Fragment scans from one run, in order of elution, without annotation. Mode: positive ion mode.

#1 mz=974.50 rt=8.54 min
934.577,29; 950.550,36; 951.047,31; 951.536,100; 951.928,29;
952.592,31; 953.098,32; 953.565,38; 954.088,35; 954.580,50;
955.572,31; 956.548,38; 957.533,47; 958.051,45; 958.552,44;
959.052,34; 959.384,35; 959.550,99; 960.112,31; 960.563,85;
961.587,55; 963.564,34; 965.056,28; 965.556,47; 966.348,33;
966.581,44; 970.581,30; 971.570,34

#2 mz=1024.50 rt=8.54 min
762.342,27; 983.605,31; 1000.580,28; 1001.577,34; 1002.590,29;
1003.247,78; 1003.498,100; 1003.756,61; 1003.996,51; 1004.256,39;
1005.084,29; 1005.588,66; 1006.087,33; 1006.588,30; 1007.595,30;
1008.753,29; 1008.994,31; 1013.066,44; 1013.575,30; 1014.076,37;
1014.573,44; 1016.105,27; 1016.607,28; 1019.009,28; 1021.413,37;
1021.573,42; 1022.423,34; 1022.596,28

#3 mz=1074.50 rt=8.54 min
1050.133,4; 1050.478,52; 1051.478,100; 1052.478,37; 1053.479,10;
1054.636,16; 1055.624,13; 1057.619,4; 1058.398,21; 1058.615,3;
1059.406,16; 1060.395,6; 1060.613,5; 1061.109,8; 1061.611,7;
1068.604,8; 1069.095,7; 1069.607,9; 1070.104,6; 1070.608,14;
1070.801,4; 1071.044,13; 1071.293,16; 1071.552,23; 1071.784,11;
1072.044,5; 1072.460,19; 1072.612,3

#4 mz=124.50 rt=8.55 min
55.058,9; 58.066,54; 59.050,29; 59.072,14; 60.079,5;
61.028,10; 65.039,16; 66.045,4; 67.053,6; 69.071,5;
70.065,12; 72.082,11; 73.065,7; 77.038,7; 84.046,5;
86.006,5; 91.056,11; 93.055,5; 94.068,5; 105.039,6;
107.080,5; 109.010,5; 115.055,5; 118.087,100; 119.089,7;
120.080,9; 121.031,9; 122.095,7

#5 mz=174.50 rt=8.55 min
85.027,15; 86.005,41; 88.020,83; 93.064,20; 105.068,13;
107.082,14; 117.064,13; 120.082,16; 130.031,100; 130.068,20;
131.034,13; 131.067,14; 133.065,20; 135.042,33; 135.106,22;
147.087,18; 149.020,52; 152.059,13; 155.105,20; 156.079,15;
157.081,20; 160.093,28; 161.097,15; 162.111,43; 163.040,21;
168.070,16; 170.099,31; 171.102,22

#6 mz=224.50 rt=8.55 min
77.037,17; 87.042,15; 93.068,24; 104.999,25; 135.081,17;
145.101,17; 149.021,100; 157.084,17; 158.024,17; 159.063,22;
161.061,54; 165.051,31; 173.084,19; 177.048,15; 177.125,19;
178.124,15; 179.103,23; 188.073,16; 203.143,17; 204.106,16;
205.156,93; 207.132,19; 211.140,22; 214.090,22; 217.107,19;
219.174,22; 220.180,34; 222.104,22

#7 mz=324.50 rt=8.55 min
69.034,9; 87.045,12; 89.060,72; 120.082,100; 121.084,18;
131.070,8; 133.087,62; 155.072,10; 155.100,7; 166.091,11;
175.096,9; 177.113,22; 219.124,7; 221.139,8; 241.138,6;
261.132,7; 283.174,8; 287.146,8; 296.185,42; 296.689,15;
301.141,10; 304.702,8; 305.164,8; 313.158,33; 314.160,8;
315.162,7; 316.186,31; 316.686,9

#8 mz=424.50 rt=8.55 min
87.045,29; 89.059,60; 133.085,100; 177.110,29; 207.033,31;
221.083,43; 235.110,26; 263.100,25; 295.104,37; 327.207,36;
385.147,28; 391.231,35; 401.195,31; 405.162,28; 405.761,35;
406.264,30; 409.188,28; 411.221,34; 413.238,89; 414.238,26;
415.253,65; 416.277,25; 417.199,25; 418.198,32; 419.184,30;
419.217,28; 421.164,25; 422.229,28

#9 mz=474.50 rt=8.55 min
89.059,62; 133.086,100; 177.113,45; 221.085,54; 281.054,30;
341.019,84; 342.026,38; 369.125,38; 375.207,31; 429.090,57;
435.251,80; 443.289,37; 443.765,53; 444.266,32; 445.121,79;
446.117,49; 451.201,41; 452.288,59; 453.214,36; 454.222,32;
455.250,42; 456.259,33; 457.268,32; 459.284,88; 460.289,70;
461.295,93; 461.797,68; 472.284,30

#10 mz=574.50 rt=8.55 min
89.061,11; 120.082,9; 133.087,20; 177.112,18; 221.138,4;
489.236,6; 503.316,4; 520.704,5; 543.301,10; 547.335,64;
548.341,20; 549.338,8; 560.335,10; 561.330,6; 562.350,6;
563.364,5; 564.363,100; 565.234,18; 565.366,40; 565.733,9;
566.236,4; 566.365,15; 567.369,4; 569.320,35; 570.323,13;
571.359,6; 572.367,18; 572.870,11

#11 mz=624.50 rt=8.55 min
89.061,14; 131.071,4; 133.087,38; 175.099,5; 177.114,27;
221.141,10; 265.168,7; 309.195,6; 353.220,5; 503.307,4;
547.334,6; 587.332,17; 588.335,6; 591.362,96; 592.367,40;
593.370,10; 604.360,22; 605.361,9; 606.366,4; 608.388,100;
609.394,67; 610.397,27; 611.396,8; 613.345,65; 613.716,5;
614.352,21; 615.343,6; 622.369,7

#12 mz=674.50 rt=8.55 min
89.060,6; 133.086,16; 155.072,6; 175.106,8; 177.113,10;
289.153,8; 305.161,5; 393.216,4; 418.195,8; 437.242,4;
489.234,13; 490.236,5; 587.331,5; 602.314,6; 631.356,4;
650.395,8; 650.739,4; 653.338,18; 654.348,6; 655.285,16;
655.786,11; 656.288,6; 666.274,8; 666.769,7; 669.313,100;
670.316,31; 671.318,16; 672.318,6

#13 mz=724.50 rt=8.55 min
713.339,100; 714.345,40; 715.342,23; 716.344,6; 720.435,2

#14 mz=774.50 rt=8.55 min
751.436,30; 751.802,18; 752.458,31; 752.802,21; 752.964,26;
753.460,35; 757.369,100; 757.726,25; 758.385,52; 759.372,37;
760.472,22; 760.788,32; 761.140,23; 761.476,58; 761.810,55;
761.951,21; 762.145,39; 762.474,42; 764.457,23; 766.470,38;
766.807,51; 767.141,58; 767.475,47; 767.813,29; 768.466,23;
769.452,25; 771.474,22; 772.473,22

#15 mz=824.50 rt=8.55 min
793.496,33; 794.499,35; 798.498,32; 798.835,36; 799.494,33;
801.483,31; 803.168,38; 803.497,41; 803.829,65; 804.170,100;
804.495,80; 804.832,57; 805.487,42; 806.487,50; 807.493,36;
808.498,85; 808.837,34; 809.005,37; 809.502,43; 810.502,45;
811.501,48; 813.488,28; 815.495,35; 816.489,50; 817.482,42;
818.482,27; 822.475,45; 824.496,41

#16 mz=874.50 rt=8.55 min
835.857,10; 840.858,13; 841.187,19; 841.517,15; 843.029,17;
843.526,12; 849.526,13; 850.036,12; 850.524,13; 851.521,9;
853.499,8; 855.519,12; 856.510,8; 862.507,8; 863.440,18;
863.515,11; 864.031,20; 864.415,100; 864.544,10; 865.036,11;
865.423,48; 866.423,18; 869.513,13; 870.522,9; 871.538,8;
872.036,16; 872.542,28; 872.885,10

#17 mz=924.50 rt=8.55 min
902.373,100; 902.508,17; 903.372,48; 903.505,19; 904.371,25;
904.555,17; 905.557,28; 906.060,15; 906.539,18; 907.458,54;
908.464,23; 909.550,19; 909.907,15; 910.538,24; 911.533,18;
914.559,20; 914.897,14; 915.233,24; 915.562,24; 915.892,13;
918.553,13; 919.565,26; 920.078,27; 920.493,17; 920.564,19;
921.446,31; 921.554,25; 922.445,25

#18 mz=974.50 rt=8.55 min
936.346,24; 946.548,29; 950.554,29; 951.248,22; 951.489,84;
951.910,32; 952.577,31; 953.366,72; 954.362,37; 955.584,25;
956.556,33; 957.540,67; 958.034,29; 958.541,55; 959.036,31;
959.396,43; 959.538,100; 960.069,22; 960.548,67; 961.081,27;
962.094,29; 964.509,26; 965.561,38; 966.027,22; 966.380,22;
966.560,34; 971.589,29; 972.549,35

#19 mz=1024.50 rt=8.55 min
1003.005,32; 1003.249,83; 1003.495,100; 1003.749,65; 1003.999,66;
1004.251,38; 1005.080,33; 1005.567,39; 1006.086,38; 1007.085,26;
1007.592,35; 1008.519,28; 1008.749,33; 1009.001,28; 1012.582,30;
1013.034,66; 1013.557,51; 1014.080,45; 1014.578,34; 1015.078,29;
1016.124,26; 1016.617,29; 1020.460,27; 1021.408,47; 1021.586,23;
1022.070,28; 1022.424,33; 1022.569,32

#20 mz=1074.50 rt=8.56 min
1050.485,55; 1051.487,100; 1052.489,40; 1053.491,12; 1054.630,21;
1055.627,17; 1056.641,6; 1058.416,17; 1059.410,16; 1060.427,7;
1060.602,7; 1061.119,8; 1061.615,5; 1062.632,6; 1068.610,10;
1069.108,8; 1069.611,10; 1070.132,5; 1070.616,15; 1070.803,6;
1071.043,18; 1071.297,14; 1071.553,22; 1071.794,12; 1072.048,8;
1072.307,5; 1072.470,24; 1072.607,7

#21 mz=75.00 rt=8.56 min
50.016,3; 53.003,19; 53.038,6; 55.054,4; 56.047,2;
57.030,4; 58.031,4; 58.062,4; 59.048,100; 60.048,6;
61.027,2; 65.042,6; 69.043,14; 70.067,3; 71.996,2;
73.000,3

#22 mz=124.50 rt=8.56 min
55.055,13; 56.051,7; 58.065,72; 59.051,34; 59.072,30;
65.038,31; 67.054,9; 69.070,6; 70.066,12; 72.082,18;
73.066,22; 77.038,12; 80.049,7; 81.071,7; 83.052,9;
84.046,10; 86.006,13; 89.059,7; 91.055,12; 93.061,17;
106.065,6; 109.075,7; 114.090,23; 116.061,10; 118.087,100;
121.031,14; 121.071,9; 122.095,8

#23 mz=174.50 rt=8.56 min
73.064,12; 84.076,17; 84.956,19; 86.005,23; 88.021,73;
91.054,15; 95.053,11; 107.045,12; 110.067,13; 115.053,12;
120.080,10; 121.026,12; 130.031,100; 132.077,13; 133.064,13;
135.043,35; 135.090,16; 143.069,12; 146.088,10; 149.023,63;
157.085,23; 158.093,11; 159.094,14; 161.092,14; 162.111,34;
163.034,11; 163.110,13; 170.094,16

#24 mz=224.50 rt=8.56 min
77.039,22; 91.056,26; 93.072,28; 105.001,31; 121.029,19;
129.066,23; 139.035,17; 145.100,17; 149.022,100; 154.079,19;
159.062,29; 161.063,33; 161.097,20; 165.055,42; 177.124,19;
203.141,17; 205.158,100; 206.160,19; 207.030,16; 207.171,18;
209.131,22; 211.148,21; 212.133,16; 214.089,24; 217.108,30;
219.173,33; 220.179,35; 222.113,24

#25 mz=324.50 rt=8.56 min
87.046,10; 89.061,50; 120.081,100; 121.084,12; 131.071,11;
133.086,82; 155.068,11; 155.101,12; 166.089,16; 175.095,9;
177.112,45; 219.123,15; 221.138,16; 239.149,10; 241.137,9;
263.150,13; 283.176,11; 296.184,49; 296.686,13; 301.140,10;
304.696,9; 305.159,14; 307.126,13; 309.195,9; 313.153,40;
314.158,9; 316.180,38; 316.683,14

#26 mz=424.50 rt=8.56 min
87.043,29; 89.059,89; 120.080,25; 133.083,100; 149.023,32;
157.087,22; 175.101,31; 177.110,45; 207.030,63; 217.110,27;
221.084,41; 221.134,27; 235.106,57; 239.144,34; 281.046,27;
295.104,58; 296.109,28; 327.204,31; 385.169,43; 399.252,21;
407.174,36; 409.183,38; 412.245,22; 413.239,36; 415.253,64;
416.264,27; 417.265,30; 421.153,27

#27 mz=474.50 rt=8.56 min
89.060,72; 133.086,95; 147.067,37; 177.113,29; 195.124,30;
221.086,43; 295.105,32; 341.017,100; 342.019,37; 369.127,35;
429.095,57; 435.258,92; 435.756,53; 443.286,32; 445.124,72;
446.123,28; 451.206,41; 452.288,45; 453.211,44; 455.255,34;
457.266,35; 459.284,95; 460.297,39; 461.294,84; 461.801,42;
462.150,28; 463.279,31; 472.269,30

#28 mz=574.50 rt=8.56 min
89.059,9; 120.081,18; 133.086,21; 175.103,5; 177.092,27;
235.109,6; 324.158,8; 520.702,6; 543.304,11; 547.338,59;
548.340,22; 549.343,5; 560.336,11; 561.331,7; 562.353,5;
563.363,5; 564.361,100; 565.232,17; 565.368,36; 565.732,11;
566.235,5; 566.363,15; 567.363,5; 569.318,31; 570.333,11;
571.350,6; 572.363,17; 572.869,10

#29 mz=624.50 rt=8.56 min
87.045,4; 89.060,14; 131.071,5; 133.087,37; 134.090,5;
175.098,5; 177.113,28; 221.141,10; 265.168,7; 309.193,6;
353.215,5; 547.334,6; 587.333,18; 588.331,5; 591.361,93;
592.366,38; 593.367,11; 604.358,23; 605.366,9; 606.357,4;
608.387,100; 609.392,71; 610.396,26; 611.395,7; 613.344,72;
614.347,20; 615.349,7; 622.369,7

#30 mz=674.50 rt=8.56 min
89.060,5; 133.086,17; 155.070,7; 175.106,9; 177.113,9;
289.151,11; 418.194,10; 489.232,20; 490.233,6; 561.180,5;
602.312,9; 631.355,5; 646.275,5; 650.395,11; 651.389,5;
653.335,18; 654.348,8; 655.282,27; 655.782,20; 656.285,10;
666.271,11; 666.773,9; 667.278,5; 668.401,5; 669.310,100;
670.312,32; 671.312,17; 672.308,7

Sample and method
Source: Homo sapiens
Mass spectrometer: TripleTOF 5600+
Study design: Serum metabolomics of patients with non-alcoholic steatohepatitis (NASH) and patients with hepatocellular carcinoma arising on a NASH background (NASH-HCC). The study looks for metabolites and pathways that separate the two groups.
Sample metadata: method: SWATH positive mode; clinical group: NASH without carcinoma; material: serum
Study: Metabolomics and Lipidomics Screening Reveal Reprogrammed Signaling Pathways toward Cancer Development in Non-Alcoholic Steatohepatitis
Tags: NASH, HCC, Cancer, Metabolomics
